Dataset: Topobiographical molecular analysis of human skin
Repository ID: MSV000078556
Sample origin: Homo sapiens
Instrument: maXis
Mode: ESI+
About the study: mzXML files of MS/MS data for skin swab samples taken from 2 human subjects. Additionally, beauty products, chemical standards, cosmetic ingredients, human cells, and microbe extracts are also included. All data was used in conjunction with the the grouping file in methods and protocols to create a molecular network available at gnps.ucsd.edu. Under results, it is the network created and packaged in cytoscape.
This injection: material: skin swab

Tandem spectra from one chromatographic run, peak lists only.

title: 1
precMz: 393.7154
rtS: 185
Mz: [99.0416, 133.0836, 134.0880, 177.1111, 186.0882, 208.0989, 209.1057, 230.1119, 252.1273, 263.1427, 274.1400, 285.1629, 296.1533, 305.1581, 371.1994, 382.2183, 382.7189, 383.2209, 390.7341, 391.2376, 391.7307, 393.7119]
i: [0.277, 0.360, 0.180, 0.187, 0.187, 0.266, 0.208, 0.387, 0.298, 0.232, 0.374, 0.180, 0.374, 0.221, 0.225, 0.771, 1.000, 0.401, 0.235, 0.242, 0.415, 0.958]

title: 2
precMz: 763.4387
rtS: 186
Mz: [133.0848, 155.0677, 173.0787, 174.0819, 177.1102, 199.0929, 219.1237, 221.1376, 265.1598, 287.1455, 309.2000, 330.2021, 393.2118, 395.2013, 396.2113, 404.1944, 437.2342, 445.1667, 499.2749, 525.2909, 605.2132, 763.4317]
i: [0.142, 0.115, 0.103, 0.130, 0.209, 0.162, 0.146, 0.134, 0.190, 0.154, 0.115, 0.115, 0.178, 0.245, 0.123, 0.138, 0.123, 0.134, 0.115, 0.134, 0.138, 1.000]

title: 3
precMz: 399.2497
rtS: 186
Mz: [99.0432, 133.0834, 177.1098, 185.1102, 207.0515, 230.1123, 239.0858, 252.1262, 254.1390, 263.1482, 274.1418, 296.1539, 347.1682, 375.1985, 382.2178, 382.7210, 390.7330, 391.2337, 391.7286, 393.2108, 393.7125, 399.2441]
i: [0.064, 0.115, 0.072, 0.091, 0.066, 0.119, 0.143, 0.087, 0.064, 0.113, 0.115, 0.064, 0.076, 0.076, 0.600, 0.332, 0.538, 0.289, 0.089, 1.000, 0.481, 0.136]

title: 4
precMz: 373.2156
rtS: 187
Mz: [133.0846, 144.0744, 166.0872, 177.1104, 188.1019, 199.1236, 210.1160, 211.1667, 221.1368, 232.1285, 243.1506, 254.1407, 265.1603, 276.1553, 298.1690, 351.2000, 362.2217, 362.7224, 363.2238, 370.7337, 371.2351, 373.2115]
i: [0.508, 0.186, 0.208, 0.401, 0.272, 0.203, 0.253, 0.137, 0.186, 0.297, 0.154, 0.145, 0.151, 0.092, 0.088, 0.090, 0.883, 0.578, 0.155, 0.244, 0.234, 1.000]

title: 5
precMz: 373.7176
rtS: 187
Mz: [133.0844, 144.0753, 166.0877, 177.1109, 188.1011, 199.1261, 210.1155, 211.1667, 212.1695, 221.1384, 232.1291, 239.0795, 254.1397, 276.1548, 340.2065, 340.7130, 351.2035, 362.2205, 362.7231, 363.2254, 371.2355, 373.7143]
i: [0.345, 0.275, 0.456, 0.319, 1.000, 0.173, 0.336, 0.254, 0.123, 0.231, 0.348, 0.140, 0.237, 0.167, 0.181, 0.146, 0.184, 0.140, 0.424, 0.228, 0.167, 0.453]

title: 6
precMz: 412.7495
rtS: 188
Mz: [133.0858, 177.1102, 195.1219, 219.1210, 230.1137, 241.1356, 252.1237, 257.0709, 263.1481, 274.1398, 285.0674, 285.1597, 307.1717, 329.1851, 349.1830, 382.2154, 393.2047, 404.2316, 404.7326, 405.2329, 411.2300, 412.7457]
i: [0.224, 0.109, 0.060, 0.073, 0.093, 0.072, 0.168, 0.074, 0.106, 0.089, 0.077, 0.099, 0.138, 0.085, 0.061, 0.097, 0.067, 1.000, 0.446, 0.141, 0.073, 0.727]

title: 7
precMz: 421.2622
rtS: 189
Mz: [99.0429, 133.0836, 217.1052, 252.1264, 261.1289, 296.1506, 305.1554, 318.1642, 347.1652, 391.1947, 393.2094, 404.2319, 404.7336, 405.2336, 412.7452, 413.2457, 413.7426, 414.2484, 415.2238, 415.7250, 416.2232, 421.2572]
i: [0.045, 0.135, 0.043, 0.065, 0.050, 0.040, 0.043, 0.068, 0.089, 0.134, 0.056, 0.392, 0.179, 0.083, 0.662, 0.281, 0.099, 0.048, 1.000, 0.327, 0.094, 0.160]

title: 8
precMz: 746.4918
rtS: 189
Mz: [309.2038, 382.2196, 383.2228, 384.2345, 385.2377, 386.2411]
i: [0.025, 0.215, 0.068, 1.000, 0.250, 0.034]

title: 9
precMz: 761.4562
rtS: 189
Mz: [224.0943, 242.1027, 244.1178, 256.1178, 260.1153, 274.1324, 292.1610, 298.1406, 336.1836, 338.1961, 354.1938, 356.2076, 382.2252, 384.1893, 384.2350, 398.1863, 399.1868, 400.1998, 401.2044, 758.4149, 759.4250, 761.4506]
i: [0.134, 0.094, 0.100, 0.154, 0.122, 0.083, 0.088, 0.083, 0.148, 0.083, 0.308, 0.103, 0.145, 0.105, 0.188, 0.373, 0.179, 1.000, 0.291, 0.131, 0.299, 0.784]

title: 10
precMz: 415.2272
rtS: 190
Mz: [111.0437, 133.0861, 177.1101, 197.1088, 219.1238, 241.1363, 252.1236, 263.1459, 274.1399, 318.1633, 318.6662, 371.1984, 391.1959, 393.2101, 404.2312, 404.7325, 405.2331, 405.7305, 412.7430, 413.1523, 413.2462, 415.2223]
i: [0.133, 0.469, 0.174, 0.102, 0.149, 0.082, 0.239, 0.140, 0.205, 0.093, 0.111, 0.105, 0.100, 0.107, 0.686, 0.479, 0.168, 0.079, 0.323, 0.086, 0.307, 1.000]

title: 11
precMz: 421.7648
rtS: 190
Mz: [111.0424, 133.0852, 134.0865, 177.1094, 208.0987, 252.1292, 260.1137, 263.1494, 307.1716, 315.6848, 331.1735, 349.1865, 404.2313, 404.7334, 412.7441, 413.2446, 413.7473, 414.2393, 415.2226, 415.7228, 416.2290, 421.7609]
i: [0.077, 0.120, 0.062, 0.059, 0.064, 0.056, 0.059, 0.065, 0.092, 0.062, 0.061, 0.074, 0.335, 0.127, 0.456, 0.377, 0.067, 0.061, 1.000, 0.338, 0.065, 0.168]

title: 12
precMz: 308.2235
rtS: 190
Mz: [121.0366, 125.0546, 127.1085, 129.0683, 131.0771, 135.1144, 149.1312, 160.0789, 173.1360, 195.0353, 205.0764, 211.0701, 233.1878, 238.1457, 266.1731, 286.6837, 287.1282, 291.1309, 292.1364, 293.1405, 306.2046, 308.2222]
i: [0.079, 0.079, 0.086, 0.086, 0.072, 0.079, 0.245, 0.079, 0.086, 0.083, 0.083, 0.104, 0.126, 0.090, 0.076, 0.090, 0.079, 1.000, 0.169, 0.104, 0.173, 0.133]

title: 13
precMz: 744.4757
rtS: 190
Mz: [252.1259, 307.1855, 362.2482, 380.2054, 382.2180, 383.2216, 384.2325, 385.2353]
i: [0.022, 0.029, 0.021, 0.034, 1.000, 0.267, 0.241, 0.058]

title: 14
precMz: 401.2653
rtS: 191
Mz: [102.0661, 133.0859, 177.1109, 188.1022, 210.1126, 221.1357, 243.1472, 254.1374, 276.1538, 384.2346, 384.7343, 385.2347, 390.7336, 392.7463, 393.2457, 393.7488, 394.2519, 395.2245, 395.7268, 396.2220, 399.2457, 401.2635]
i: [0.045, 0.141, 0.112, 0.059, 0.059, 0.036, 0.059, 0.063, 0.039, 0.356, 0.162, 0.038, 0.036, 0.359, 0.342, 0.049, 0.040, 1.000, 0.289, 0.044, 0.043, 0.152]

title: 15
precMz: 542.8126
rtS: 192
Mz: [105.0688, 133.0846, 177.1121, 261.1294, 305.1539, 349.1774, 393.2086, 437.2387, 481.2549, 523.3046, 523.8058, 524.3041, 525.2935, 531.8151, 532.3152, 532.8188, 534.2913, 534.7922, 535.2953, 535.7795, 540.3293, 540.8292]
i: [0.064, 0.130, 0.081, 0.088, 0.064, 0.071, 0.154, 0.114, 0.088, 0.173, 0.133, 0.111, 0.073, 0.185, 0.190, 0.128, 1.000, 0.289, 0.230, 0.081, 0.275, 0.225]

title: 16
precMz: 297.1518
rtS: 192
Mz: [91.0542, 97.0621, 99.0457, 131.0846, 141.0923, 142.0910, 145.0994, 147.1158, 163.1137, 163.1441, 187.1470, 189.1614, 203.1417, 205.1574, 206.1597, 223.1679, 224.1724, 237.0889, 252.1932, 257.2441, 275.2572, 280.1904]
i: [0.106, 0.103, 0.106, 0.109, 0.106, 0.114, 0.129, 0.568, 0.106, 0.180, 0.563, 0.106, 0.120, 0.354, 0.117, 1.000, 0.169, 0.129, 0.171, 0.354, 0.189, 0.151]

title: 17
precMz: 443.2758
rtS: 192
Mz: [99.0433, 133.0853, 221.1411, 230.1143, 252.1265, 263.1499, 285.1626, 296.1508, 303.1402, 347.1659, 391.1882, 393.2098, 415.2179, 426.2445, 427.2433, 434.7567, 435.2571, 435.7571, 437.2365, 437.7388, 438.2392, 443.2729]
i: [0.085, 0.127, 0.053, 0.056, 0.077, 0.046, 0.046, 0.068, 0.050, 0.054, 0.058, 0.050, 0.052, 0.335, 0.061, 0.683, 0.338, 0.088, 1.000, 0.283, 0.136, 0.278]

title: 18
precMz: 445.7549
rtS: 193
Mz: [111.0423, 133.0844, 285.1602, 307.1745, 347.1604, 349.1777, 362.1869, 375.2115, 426.2433, 426.7482, 427.2483, 434.7572, 435.2581, 435.7634, 436.2586, 436.7852, 437.2361, 437.7351, 438.2390, 443.2693, 443.7769, 445.7492]
i: [0.111, 0.275, 0.150, 0.091, 0.122, 0.127, 0.104, 0.101, 0.212, 0.199, 0.111, 0.578, 0.313, 0.098, 0.101, 0.106, 1.000, 0.339, 0.223, 0.176, 0.119, 0.860]

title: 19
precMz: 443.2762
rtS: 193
Mz: [131.0682, 133.0806, 195.1186, 197.1066, 234.0765, 303.1434, 315.6720, 329.2089, 349.1688, 362.2067, 405.2204, 425.2611, 426.2451, 426.7369, 434.7573, 435.2543, 435.7606, 436.2644, 437.2359, 437.7366, 438.9610, 443.2759]
i: [0.069, 0.122, 0.094, 0.069, 0.069, 0.094, 0.088, 0.069, 0.110, 0.086, 0.086, 0.099, 0.472, 0.105, 0.685, 0.334, 0.102, 0.072, 1.000, 0.227, 0.069, 0.282]

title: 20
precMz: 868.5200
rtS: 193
Mz: [120.0804, 133.0840, 134.0484, 134.0945, 165.0880, 203.0685, 213.1114, 217.1003, 238.0966, 340.2133, 345.2467, 350.1997, 362.2492, 375.1859, 395.1977, 439.1568, 507.2559, 689.6549, 803.4434, 851.4891, 852.4847, 868.5134]
i: [0.076, 0.076, 0.076, 0.080, 0.076, 0.083, 0.080, 0.080, 0.076, 0.109, 0.083, 0.083, 0.130, 0.083, 0.087, 0.087, 0.120, 0.105, 0.080, 0.246, 0.145, 1.000]

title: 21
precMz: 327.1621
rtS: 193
Mz: [95.0859, 109.1001, 121.1016, 123.1167, 135.1160, 137.0954, 147.1137, 149.1317, 169.1217, 181.1224, 215.1769, 216.1794, 233.1885, 234.1903, 251.1988, 252.2009, 269.2079, 280.2247, 281.2321, 285.2756, 308.2201, 309.2272]
i: [0.054, 0.127, 0.036, 0.054, 0.058, 0.037, 0.043, 0.061, 0.050, 0.037, 0.154, 0.048, 0.199, 0.056, 1.000, 0.207, 0.106, 0.183, 0.036, 0.149, 0.166, 0.051]

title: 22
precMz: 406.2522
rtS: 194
Mz: [121.0388, 133.0846, 134.0848, 146.0931, 155.0972, 177.1109, 178.1144, 199.1240, 219.1224, 221.1380, 222.1409, 243.1489, 265.1640, 287.1754, 350.2369, 353.1954, 362.2126, 362.2474, 362.7269, 368.2441, 384.2306, 406.2481]
i: [0.137, 0.672, 0.150, 0.203, 0.347, 0.984, 0.144, 0.519, 0.119, 0.700, 0.125, 0.644, 0.403, 0.184, 0.112, 0.109, 0.166, 0.122, 0.147, 0.122, 0.256, 1.000]

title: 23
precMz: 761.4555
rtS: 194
Mz: [242.1001, 244.1211, 252.1249, 260.1168, 264.1236, 270.1354, 282.1348, 288.1445, 298.1674, 320.1867, 336.1788, 338.1975, 344.2351, 354.1935, 356.2107, 363.2499, 384.2302, 400.2018, 401.2045, 402.2060, 759.4136, 761.4480]
i: [0.095, 0.107, 0.182, 0.089, 0.098, 0.173, 0.084, 0.118, 0.082, 0.130, 0.102, 0.216, 0.089, 0.257, 0.148, 0.084, 0.191, 1.000, 0.127, 0.098, 0.082, 0.832]

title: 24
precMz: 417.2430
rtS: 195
Mz: [102.0676, 133.0842, 167.0695, 177.1106, 188.0992, 199.1206, 205.1309, 210.1133, 221.1395, 232.1299, 233.0770, 234.0795, 243.1514, 254.1387, 257.0671, 265.1595, 406.2439, 406.7470, 407.2525, 414.7572, 415.2620, 417.2397]
i: [0.067, 0.188, 0.088, 0.086, 0.228, 0.105, 0.079, 0.138, 0.071, 0.071, 1.000, 0.109, 0.103, 0.083, 0.067, 0.097, 0.210, 0.278, 0.074, 0.076, 0.253, 0.317]

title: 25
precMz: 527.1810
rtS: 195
Mz: [108.0163, 125.0586, 153.0555, 154.0623, 167.0673, 168.0774, 180.0992, 181.0476, 182.0471, 185.0801, 199.0585, 207.1031, 214.1080, 275.2172, 283.1298, 326.0962, 343.1025, 361.1933, 369.1183, 382.2041, 471.7117, 525.2974]
i: [0.079, 0.195, 0.188, 0.216, 0.110, 0.082, 0.079, 1.000, 0.099, 0.288, 0.240, 0.079, 0.082, 0.089, 0.086, 0.096, 0.322, 0.092, 0.082, 0.082, 0.079, 0.106]

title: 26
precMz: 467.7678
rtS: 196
Mz: [133.0859, 177.1050, 252.1270, 263.1473, 347.1717, 393.2050, 419.2219, 437.2365, 448.2592, 448.7595, 456.7698, 457.2725, 457.7732, 458.2712, 459.2488, 459.7495, 460.2508, 460.7522, 465.2825, 465.7859, 466.2614, 467.7610]
i: [0.155, 0.087, 0.070, 0.070, 0.074, 0.081, 0.078, 0.105, 0.143, 0.147, 0.477, 0.403, 0.134, 0.078, 0.909, 0.479, 0.225, 0.085, 0.467, 0.304, 0.072, 1.000]

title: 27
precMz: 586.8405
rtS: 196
Mz: [111.0443, 133.0854, 155.0719, 177.1116, 199.0954, 305.1584, 340.2081, 393.2079, 438.2398, 477.2145, 567.3254, 567.8324, 575.8418, 576.3439, 576.8463, 577.3480, 578.3159, 578.8192, 579.3241, 579.8273, 584.3555, 584.8528]
i: [0.109, 0.231, 0.079, 0.140, 0.099, 0.097, 0.099, 0.277, 0.085, 0.081, 0.217, 0.087, 0.774, 0.355, 0.151, 0.112, 1.000, 0.535, 0.392, 0.225, 0.390, 0.471]

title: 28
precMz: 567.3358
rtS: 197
Mz: [133.0856, 155.0688, 178.1115, 195.1241, 239.1480, 243.1357, 261.1305, 349.1798, 383.2152, 481.2622, 492.2771, 507.2736, 521.2645, 545.3203, 545.8048, 556.3083, 556.8089, 564.2897, 564.8211, 565.3214, 565.8237, 567.3286]
i: [0.162, 0.044, 0.046, 0.051, 0.063, 0.046, 0.047, 0.047, 0.050, 0.053, 0.061, 0.052, 0.047, 0.045, 0.048, 0.087, 0.139, 0.047, 0.162, 0.097, 0.097, 1.000]

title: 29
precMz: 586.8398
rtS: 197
Mz: [111.0427, 133.0862, 199.0958, 217.1036, 239.1510, 261.1293, 349.1795, 393.2065, 414.1544, 437.2336, 481.2546, 567.3322, 567.8382, 568.3256, 575.8441, 576.3431, 576.8456, 578.3204, 578.8250, 579.3239, 584.3539, 584.8552]
i: [0.125, 0.362, 0.134, 0.174, 0.120, 0.231, 0.117, 0.313, 0.145, 0.199, 0.276, 0.234, 0.179, 0.208, 0.741, 0.624, 0.256, 1.000, 0.647, 0.322, 0.920, 0.838]

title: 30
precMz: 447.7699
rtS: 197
Mz: [133.0855, 177.1131, 188.1012, 199.1199, 221.1355, 243.1513, 254.1431, 263.1461, 413.2339, 428.2573, 429.2703, 436.7738, 437.2717, 437.7317, 437.7759, 439.2506, 439.7548, 440.2520, 440.4745, 445.2900, 445.7845, 447.7642]
i: [0.356, 0.153, 0.078, 0.096, 0.083, 0.078, 0.169, 0.156, 0.088, 0.117, 0.107, 0.688, 0.704, 0.171, 0.151, 0.813, 0.390, 0.138, 0.078, 0.291, 0.166, 1.000]
